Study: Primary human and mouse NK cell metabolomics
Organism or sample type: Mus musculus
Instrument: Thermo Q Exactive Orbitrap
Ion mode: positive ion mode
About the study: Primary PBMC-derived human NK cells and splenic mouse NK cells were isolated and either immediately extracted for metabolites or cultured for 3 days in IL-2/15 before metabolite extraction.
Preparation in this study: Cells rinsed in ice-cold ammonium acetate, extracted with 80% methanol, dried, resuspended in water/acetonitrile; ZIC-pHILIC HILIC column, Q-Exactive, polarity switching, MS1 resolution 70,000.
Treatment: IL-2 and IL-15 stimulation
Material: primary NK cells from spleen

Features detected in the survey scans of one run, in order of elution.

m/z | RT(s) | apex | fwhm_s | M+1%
437.345 | 1460 | 2.9e3 | 17 | -
241.180 | 1460 | 2.7e3 | 34 | -
181.097 | 1460 | 2.5e3 | 49 | -
197.165 | 1460 | 2.4e3 | 15 | -
140.986 | 1460 | 2.1e3 | 19 | -
256.165 | 1462 | 2.7e3 | 34 | -
243.159 | 1462 | 2.4e3 | 22 | -
331.174 | 1462 | 2.3e3 | 24 | -
212.105 | 1465 | 6.1e3 | 65 | -
149.060 | 1465 | 3.2e3 | 63 | -
271.154 | 1465 | 3.1e3 | 133 | -
135.077 | 1465 | 2.9e3 | 10 | -
183.993 | 1465 | 2.8e3 | 34 | -
275.258 | 1465 | 2.4e3 | 22 | -
223.169 | 1467 | 3.7e3 | 126 | -
296.046 | 1467 | 3.6e3 | 85 | -
169.159 | 1467 | 3.0e3 | 61 | -
141.128 | 1467 | 3.0e3 | 34 | -
109.076 | 1467 | 2.5e3 | 27 | -
327.201 | 1469 | 4.4e3 | 82 | -
421.233 | 1469 | 4.1e3 | 176 | -
249.123 | 1469 | 2.7e3 | 12 | -
236.113 | 1469 | 2.6e3 | 29 | -
204.160 | 1469 | 2.6e3 | 24 | -
288.217 | 1469 | 2.2e3 | 17 | -
488.358 | 1472 | 9.8e3 | 68 | -
240.159 | 1472 | 3.4e3 | 137 | -
163.112 | 1472 | 3.2e3 | 104 | -
120.048 | 1472 | 3.0e3 | 24 | -
186.197 | 1472 | 2.7e3 | 10 | -
276.196 | 1472 | 2.6e3 | 24 | -
512.416 | 1474 | 7.7e3 | 68 | -
620.437 | 1474 | 6.7e3 | 63 | -
214.107 | 1474 | 4.4e3 | 70 | -
153.074 | 1474 | 3.2e3 | 19 | -
425.366 | 1474 | 2.9e3 | 63 | -
167.147 | 1474 | 2.7e3 | 41 | -
319.284 | 1474 | 2.6e3 | 34 | -
164.982 | 1474 | 2.6e3 | 31 | -
344.207 | 1474 | 2.4e3 | 27 | -
600.468 | 1477 | 5.2e3 | 61 | -
452.394 | 1477 | 3.7e3 | 61 | -
301.205 | 1477 | 3.4e3 | 41 | -
468.390 | 1479 | 1.0e4 | 68 | -
380.337 | 1479 | 1.0e4 | 68 | -
292.285 | 1479 | 4.7e3 | 70 | -
180.982 | 1479 | 4.4e3 | 210 | -
110.072 | 1479 | 3.9e3 | 82 | -
540.446 | 1479 | 3.2e3 | 34 | -
243.134 | 1479 | 3.0e3 | 63 | -
149.096 | 1479 | 3.0e3 | 75 | -
608.385 | 1479 | 2.8e3 | 24 | -
131.163 | 1479 | 2.8e3 | 17 | -
297.160 | 1479 | 2.7e3 | 48 | -
316.285 | 1479 | 2.6e3 | 31 | -
532.385 | 1481 | 1.1e4 | 75 | 43
576.411 | 1481 | 9.7e3 | 70 | -
664.462 | 1481 | 4.8e3 | 95 | -
196.097 | 1481 | 3.6e3 | 80 | -
115.112 | 1481 | 3.6e3 | 97 | -
227.164 | 1481 | 3.4e3 | 31 | -
219.048 | 1481 | 3.4e3 | 43 | -
138.055 | 1481 | 3.3e3 | 48 | -
208.134 | 1481 | 3.3e3 | 17 | -
125.108 | 1481 | 3.1e3 | 17 | -
331.202 | 1481 | 2.7e3 | 58 | -
424.363 | 1484 | 1.0e4 | 70 | -
444.332 | 1484 | 9.5e3 | 70 | -
556.442 | 1484 | 7.8e3 | 58 | -
336.311 | 1484 | 7.3e3 | 82 | -
192.168 | 1484 | 6.6e3 | 99 | -
400.306 | 1484 | 6.3e3 | 48 | -
164.971 | 1484 | 3.8e3 | 174 | -
496.420 | 1484 | 3.2e3 | 51 | -
477.310 | 1486 | 5.3e3 | 51 | -
225.185 | 1486 | 3.8e3 | 89 | -
259.190 | 1486 | 3.3e3 | 99 | -
336.201 | 1486 | 3.3e3 | 29 | -
326.196 | 1486 | 2.9e3 | 75 | -
489.361 | 1486 | 2.9e3 | 48 | -
252.144 | 1486 | 2.4e3 | 19 | -
564.359 | 1489 | 5.5e3 | 92 | -
90.056 | 1489 | 3.3e3 | 22 | -
181.015 | 1489 | 3.2e3 | 127 | -
248.149 | 1489 | 3.0e3 | 80 | -
295.150 | 1489 | 3.0e3 | 24 | -
229.155 | 1489 | 2.7e3 | 29 | -
131.118 | 1489 | 2.5e3 | 19 | -
520.333 | 1491 | 1.1e4 | 68 | -
265.004 | 1491 | 4.6e3 | 68 | -
135.117 | 1491 | 4.5e3 | 239 | -
173.154 | 1491 | 3.9e3 | 77 | -
437.228 | 1491 | 3.5e3 | 26 | -
413.266 | 1491 | 2.9e3 | 17 | -
388.342 | 1491 | 2.9e3 | 26 | -
148.097 | 1491 | 2.6e3 | 24 | -
268.014 | 1494 | 8.3e3 | 77 | -
292.014 | 1494 | 7.8e3 | 85 | -
119.040 | 1494 | 2.6e3 | 17 | -
109.076 | 1496 | 2.9e3 | 22 | -
129.066 | 1496 | 2.8e3 | 14 | -
160.133 | 1496 | 2.7e3 | 91 | -
283.175 | 1501 | 8.3e3 | 89 | -
318.170 | 1501 | 3.2e3 | 94 | -
251.128 | 1501 | 2.8e3 | 31 | -
212.149 | 1503 | 7.3e3 | 97 | -
227.175 | 1503 | 3.4e3 | 51 | -
308.186 | 1503 | 2.1e3 | 22 | -
256.175 | 1505 | 1.6e4 | 92 | -
421.025 | 1505 | 3.8e3 | 48 | -
125.060 | 1505 | 3.8e3 | 101 | -
301.164 | 1505 | 3.7e3 | 195 | -
286.165 | 1505 | 2.9e3 | 29 | -
214.180 | 1505 | 2.9e3 | 48 | -
141.128 | 1508 | 3.8e3 | 12 | -
294.134 | 1508 | 3.7e3 | 130 | -
292.175 | 1508 | 3.2e3 | 152 | -
150.128 | 1508 | 3.0e3 | 22 | -
225.112 | 1508 | 3.0e3 | 77 | -
167.118 | 1508 | 2.7e3 | 36 | -
149.096 | 1508 | 2.4e3 | 17 | -
212.106 | 1510 | 7.1e3 | 50 | -
240.123 | 1510 | 3.1e3 | 22 | -
183.113 | 1510 | 2.7e3 | 22 | -
140.071 | 1510 | 2.6e3 | 19 | -
269.138 | 1510 | 2.4e3 | 12 | -
155.082 | 1513 | 3.3e3 | 53 | -
184.170 | 1513 | 3.1e3 | 22 | -
80.025 | 1513 | 2.8e3 | 39 | -
161.096 | 1513 | 2.6e3 | 51 | -
145.986 | 1515 | 5.1e3 | 116 | -
256.165 | 1515 | 3.5e3 | 55 | -
243.159 | 1515 | 3.5e3 | 46 | -
153.102 | 1515 | 3.3e3 | 135 | -
233.915 | 1517 | 3.9e3 | 113 | -
147.102 | 1517 | 3.6e3 | 94 | -
123.041 | 1517 | 3.2e3 | 22 | -
258.279 | 1517 | 2.9e3 | 36 | -
288.253 | 1517 | 2.7e3 | 19 | -
258.243 | 1517 | 2.2e3 | 17 | -
181.097 | 1517 | 2.1e3 | 10 | -
235.913 | 1520 | 4.2e3 | 106 | -
684.202 | 1520 | 2.7e3 | 77 | -
221.074 | 1520 | 2.5e3 | 58 | -
276.196 | 1520 | 2.5e3 | 51 | -
86.061 | 1522 | 3.4e3 | 17 | -
132.965 | 1522 | 3.0e3 | 34 | -
138.078 | 1522 | 2.7e3 | 29 | -
156.066 | 1522 | 2.5e3 | 12 | -
108.081 | 1522 | 2.3e3 | 19 | -
187.133 | 1525 | 4.0e3 | 180 | -
195.088 | 1525 | 3.4e3 | 133 | -
151.076 | 1525 | 2.3e3 | 15 | -
344.197 | 1525 | 2.2e3 | 19 | -
216.196 | 1525 | 2.1e3 | 22 | -
163.087 | 1527 | 3.6e3 | 39 | -
302.160 | 1527 | 2.3e3 | 22 | -
200.201 | 1530 | 2.6e3 | 34 | -
179.143 | 1530 | 2.5e3 | 19 | -
184.097 | 1532 | 3.0e3 | 111 | -
208.016 | 1532 | 2.9e3 | 19 | -
286.165 | 1532 | 2.8e3 | 39 | -
271.227 | 1537 | 3.7e3 | 60 | -
197.165 | 1537 | 3.3e3 | 125 | -
213.131 | 1537 | 3.0e3 | 51 | -
255.123 | 1537 | 2.6e3 | 10 | -
141.128 | 1537 | 2.5e3 | 29 | -
302.196 | 1537 | 2.4e3 | 24 | -
230.248 | 1539 | 1.2e4 | 41 | -
150.076 | 1539 | 3.3e3 | 22 | -
183.113 | 1539 | 2.8e3 | 22 | -
275.175 | 1539 | 2.8e3 | 137 | -
437.228 | 1539 | 2.6e3 | 41 | -
212.106 | 1542 | 8.3e3 | 39 | -
258.206 | 1542 | 4.0e3 | 135 | -
186.186 | 1542 | 3.4e3 | 65 | -
209.158 | 1542 | 3.2e3 | 43 | -
211.144 | 1542 | 3.1e3 | 154 | -
251.201 | 1542 | 2.9e3 | 26 | -
90.056 | 1542 | 2.8e3 | 36 | -
229.180 | 1542 | 2.6e3 | 36 | -
196.170 | 1542 | 2.5e3 | 34 | -
295.150 | 1542 | 2.4e3 | 29 | -
124.084 | 1542 | 2.2e3 | 22 | -
193.144 | 1544 | 3.4e3 | 133 | -
241.180 | 1544 | 3.3e3 | 108 | -
141.984 | 1544 | 3.0e3 | 22 | -
208.134 | 1544 | 2.4e3 | 34 | -
132.965 | 1546 | 3.6e3 | 41 | -
295.190 | 1546 | 3.2e3 | 53 | -
284.149 | 1546 | 2.9e3 | 36 | -
138.055 | 1546 | 2.8e3 | 72 | -
149.060 | 1546 | 2.7e3 | 51 | -
150.128 | 1549 | 3.2e3 | 12 | -
308.197 | 1549 | 2.6e3 | 46 | -
173.154 | 1549 | 2.2e3 | 24 | -
212.082 | 1551 | 3.6e3 | 19 | -
229.107 | 1551 | 3.3e3 | 96 | -
156.066 | 1551 | 2.9e3 | 39 | -
194.129 | 1551 | 2.8e3 | 65 | -
280.170 | 1551 | 2.6e3 | 17 | -
331.186 | 1551 | 2.5e3 | 24 | -
165.128 | 1554 | 3.4e3 | 104 | -
290.269 | 1554 | 2.9e3 | 44 | -
149.096 | 1556 | 2.8e3 | 38 | -
287.222 | 1556 | 2.5e3 | 29 | -
346.222 | 1556 | 2.5e3 | 27 | -
144.081 | 1556 | 2.5e3 | 29 | -
684.202 | 1559 | 3.4e3 | 26 | -
336.201 | 1559 | 3.0e3 | 53 | -
159.150 | 1559 | 2.6e3 | 19 | -
167.082 | 1561 | 4.1e3 | 190 | -
235.137 | 1561 | 3.4e3 | 89 | -
216.196 | 1561 | 3.2e3 | 43 | -
225.112 | 1561 | 3.0e3 | 48 | -
202.217 | 1561 | 3.0e3 | 34 | -
211.097 | 1561 | 2.7e3 | 65 | -
538.163 | 1563 | 3.7e3 | 195 | -
276.181 | 1563 | 3.7e3 | 24 | -
269.175 | 1563 | 3.6e3 | 164 | -
238.144 | 1566 | 2.8e3 | 87 | -
151.076 | 1566 | 2.7e3 | 12 | -
153.066 | 1566 | 2.5e3 | 31 | -
131.118 | 1566 | 2.3e3 | 17 | -
130.065 | 1568 | 3.7e3 | 77 | -
86.061 | 1568 | 3.0e3 | 48 | -
271.154 | 1568 | 2.7e3 | 58 | -
163.112 | 1568 | 2.5e3 | 58 | -
221.074 | 1568 | 2.3e3 | 22 | -
248.186 | 1568 | 2.3e3 | 19 | -
130.967 | 1570 | 5.7e3 | 128 | -
388.342 | 1570 | 3.2e3 | 72 | -
208.016 | 1570 | 2.7e3 | 17 | -
225.123 | 1573 | 3.6e3 | 159 | -
248.149 | 1573 | 3.1e3 | 72 | -
79.030 | 1573 | 3.0e3 | 34 | -
284.149 | 1575 | 3.3e3 | 22 | -
129.066 | 1575 | 2.9e3 | 144 | -
227.175 | 1575 | 2.6e3 | 39 | -
212.081 | 1578 | 4.7e3 | 46 | -
224.092 | 1578 | 3.1e3 | 19 | -
331.202 | 1578 | 3.1e3 | 96 | -
684.202 | 1578 | 3.1e3 | 46 | -
243.159 | 1580 | 2.8e3 | 26 | -
468.389 | 1580 | 2.5e3 | 24 | -
176.107 | 1580 | 2.3e3 | 22 | -
187.225 | 1582 | 6.5e3 | 147 | -
141.984 | 1582 | 3.0e3 | 24 | -
134.118 | 1582 | 2.3e3 | 58 | -
183.113 | 1582 | 2.3e3 | 43 | -
212.104 | 1585 | 5.9e3 | 48 | -
130.065 | 1585 | 3.5e3 | 34 | -
256.166 | 1587 | 4.0e3 | 106 | -
222.149 | 1587 | 3.3e3 | 22 | -
240.123 | 1587 | 3.2e3 | 65 | -
308.197 | 1587 | 2.6e3 | 50 | -
193.095 | 1587 | 2.3e3 | 48 | -
186.185 | 1590 | 3.0e3 | 22 | -
227.164 | 1590 | 2.9e3 | 113 | -
201.149 | 1590 | 2.6e3 | 60 | -
283.154 | 1592 | 3.2e3 | 51 | -
331.174 | 1592 | 2.8e3 | 31 | -
149.060 | 1592 | 2.8e3 | 24 | -
151.123 | 1592 | 2.0e3 | 24 | -
225.196 | 1595 | 3.2e3 | 62 | -
208.016 | 1595 | 2.7e3 | 27 | -
140.071 | 1595 | 2.4e3 | 15 | -
221.154 | 1595 | 2.4e3 | 27 | -
227.091 | 1597 | 3.0e3 | 19 | -
174.149 | 1597 | 2.9e3 | 75 | -
213.131 | 1599 | 3.2e3 | 15 | -
286.165 | 1599 | 2.1e3 | 19 | -
149.133 | 1602 | 3.2e3 | 41 | -
82.049 | 1602 | 2.1e3 | 15 | -
173.154 | 1602 | 2.0e3 | 19 | -
212.110 | 1604 | 3.2e3 | 15 | -
150.076 | 1604 | 2.5e3 | 50 | -
238.144 | 1604 | 2.4e3 | 29 | -
267.159 | 1607 | 3.7e3 | 149 | -
208.134 | 1607 | 3.0e3 | 24 | -
100.087 | 1607 | 2.8e3 | 29 | -
79.030 | 1607 | 2.7e3 | 14 | -
237.185 | 1607 | 2.6e3 | 22 | -
235.169 | 1607 | 2.4e3 | 17 | -
153.066 | 1607 | 2.2e3 | 17 | -
295.191 | 1607 | 2.1e3 | 17 | -
212.106 | 1609 | 9.4e3 | 77 | -
242.212 | 1609 | 3.8e3 | 29 | -
124.084 | 1609 | 2.7e3 | 29 | -
174.185 | 1611 | 4.0e3 | 38 | -
169.159 | 1611 | 2.8e3 | 36 | -
186.186 | 1611 | 2.8e3 | 58 | -
332.207 | 1614 | 3.5e3 | 26 | -
144.081 | 1614 | 3.2e3 | 46 | -
413.266 | 1614 | 3.0e3 | 17 | -
271.227 | 1614 | 2.7e3 | 19 | -
164.971 | 1614 | 2.4e3 | 24 | -
167.118 | 1614 | 2.4e3 | 21 | -
280.154 | 1614 | 2.2e3 | 19 | -
276.196 | 1616 | 2.3e3 | 19 | -
209.158 | 1619 | 3.6e3 | 19 | -
214.127 | 1619 | 3.4e3 | 101 | -
125.060 | 1619 | 2.8e3 | 24 | -
133.101 | 1619 | 2.6e3 | 222 | -
138.078 | 1619 | 2.5e3 | 17 | -
225.112 | 1619 | 2.4e3 | 29 | -
251.128 | 1621 | 3.5e3 | 17 | -
192.131 | 1621 | 2.9e3 | 36 | -
121.102 | 1621 | 2.7e3 | 14 | -
250.144 | 1621 | 2.3e3 | 29 | -
237.124 | 1621 | 2.0e3 | 29 | -
134.118 | 1623 | 3.7e3 | 48 | -
140.144 | 1623 | 2.4e3 | 26 | -
140.071 | 1626 | 2.7e3 | 24 | -
197.165 | 1631 | 2.5e3 | 38 | -
299.258 | 1631 | 2.3e3 | 14 | -
212.109 | 1633 | 4.5e3 | 24 | -
170.081 | 1633 | 3.3e3 | 190 | -
141.984 | 1633 | 2.2e3 | 36 | -
332.186 | 1633 | 2.1e3 | 36 | -
413.266 | 1633 | 2.0e3 | 26 | -
163.112 | 1638 | 3.0e3 | 34 | -
125.060 | 1638 | 2.4e3 | 26 | -
208.134 | 1638 | 2.3e3 | 14 | -
148.097 | 1638 | 2.1e3 | 26 | -
297.160 | 1640 | 2.9e3 | 29 | -
181.015 | 1640 | 2.5e3 | 29 | -
388.342 | 1640 | 2.4e3 | 19 | -
306.191 | 1640 | 2.4e3 | 24 | -
346.222 | 1642 | 3.1e3 | 22 | -
99.081 | 1645 | 3.7e3 | 22 | -
213.131 | 1645 | 2.3e3 | 22 | -
174.149 | 1647 | 2.7e3 | 19 | -
280.170 | 1647 | 1.8e3 | 19 | -
167.118 | 1650 | 2.8e3 | 31 | -
152.047 | 1650 | 2.6e3 | 34 | -
235.137 | 1650 | 2.3e3 | 24 | -
149.096 | 1650 | 2.0e3 | 17 | -
130.065 | 1652 | 2.8e3 | 48 | -
140.081 | 1652 | 2.7e3 | 17 | -
144.081 | 1652 | 2.6e3 | 29 | -
185.092 | 1657 | 2.3e3 | 19 | -
287.222 | 1662 | 2.7e3 | 58 | -
182.191 | 1662 | 2.5e3 | 15 | -
164.971 | 1662 | 2.4e3 | 24 | -
225.196 | 1662 | 2.1e3 | 15 | -
394.353 | 1662 | 2.0e3 | 22 | -
212.081 | 1664 | 4.8e3 | 62 | -
